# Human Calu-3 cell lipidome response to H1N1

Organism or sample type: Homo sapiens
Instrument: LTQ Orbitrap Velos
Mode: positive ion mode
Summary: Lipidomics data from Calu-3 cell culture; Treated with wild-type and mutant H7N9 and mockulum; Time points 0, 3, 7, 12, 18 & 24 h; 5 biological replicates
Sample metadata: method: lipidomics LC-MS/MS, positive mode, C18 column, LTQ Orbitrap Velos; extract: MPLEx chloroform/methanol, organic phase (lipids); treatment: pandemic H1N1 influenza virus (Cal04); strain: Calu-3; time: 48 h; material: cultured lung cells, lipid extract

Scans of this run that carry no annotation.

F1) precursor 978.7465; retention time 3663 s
m/z,I(rel)
374.2489,25
402.3388,22
573.6437,15
574.7308,18
594.6328,24
636.6581,12
725.7396,56
738.4896,16
794.7998,12
796.7207,100
820.7019,12
855.7473,23
884.9062,13
890.8777,11
904.0282,12
918.7648,38
922.6697,14
960.8135,60

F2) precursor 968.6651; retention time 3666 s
m/z,I(rel)
229.1107,20
490.3638,34
651.6276,28
699.7106,33
723.9584,36
786.2935,23
854.5765,36
865.8022,43
869.8373,26
884.4922,43
893.8082,21
896.2489,29
908.7551,91
909.5243,50
924.4164,30
949.8683,54
950.8134,100
954.4846,29

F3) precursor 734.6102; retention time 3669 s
m/z,I(rel)
184.1487,100
198.0785,5
407.3268,7
439.4375,13
467.3786,29
489.1438,2
573.2603,4
589.6289,36
611.5383,49
615.7759,29
637.7012,22
663.3456,10
715.9517,9
716.6666,9

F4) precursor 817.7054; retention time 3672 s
m/z,I(rel)
184.0118,100
184.9903,22
186.0475,9
632.7355,8
719.5192,4
758.5164,7
799.7773,14

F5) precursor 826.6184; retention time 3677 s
m/z,I(rel)
184.0788,100
185.0277,11
186.0575,10
510.4544,10
530.9681,18
616.3179,9
619.7443,8
632.8000,42
643.9768,9
685.7256,51
739.5677,27
767.5532,59
775.0736,18
789.8395,11
796.5774,15
807.8273,13
817.2676,8
818.0703,15

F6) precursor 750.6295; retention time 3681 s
m/z,I(rel)
184.0465,100
185.0547,29
186.0493,18
567.6714,3
579.7806,2
605.5728,3
626.8846,10
627.6953,13
653.5652,44
708.8950,3
732.7880,2
733.4541,3

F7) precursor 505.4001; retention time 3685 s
m/z,I(rel)
207.9807,9
252.9969,19
280.9618,7
366.1562,10
424.2581,12
446.2628,100
474.5304,21
487.2854,92
488.0939,14

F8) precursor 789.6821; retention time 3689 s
m/z,I(rel)
184.0358,38
196.0583,4
198.1232,20
287.2764,5
309.1523,5
382.3549,6
505.2993,20
595.9398,5
603.7381,6
665.5707,18
677.3276,3
732.2937,35
733.3649,100
734.2120,26
735.1788,4
747.8561,7

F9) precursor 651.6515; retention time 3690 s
m/z,I(rel)
284.2274,2
297.3069,31
311.2795,30
325.3183,5
339.2344,2
353.2546,8
410.4897,2
593.7161,8
594.7241,100
616.6269,8
617.6121,4
634.7614,54
635.5396,27

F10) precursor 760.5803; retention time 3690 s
m/z,I(rel)
184.0426,100
238.2690,10
407.3144,12
448.5375,4
459.3870,8
476.4848,20
496.5242,8
508.0831,14
537.4376,7
617.0074,12
636.6205,23
637.6892,7
662.5234,9
724.5151,8
725.7467,10
742.1342,4
743.5833,49
744.2632,15

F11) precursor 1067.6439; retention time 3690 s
m/z,I(rel)
274.1488,3
343.8993,3
353.8311,3
390.0345,14
417.9895,3
444.7184,3
600.6460,3
701.6793,4
787.3307,23
843.3915,100
867.8406,3
899.4553,98
955.5179,86
1011.5800,10

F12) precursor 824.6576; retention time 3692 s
m/z,I(rel)
183.9924,100
558.5355,2
641.6542,3
683.7246,25
764.8702,7
765.6229,42
781.5321,4
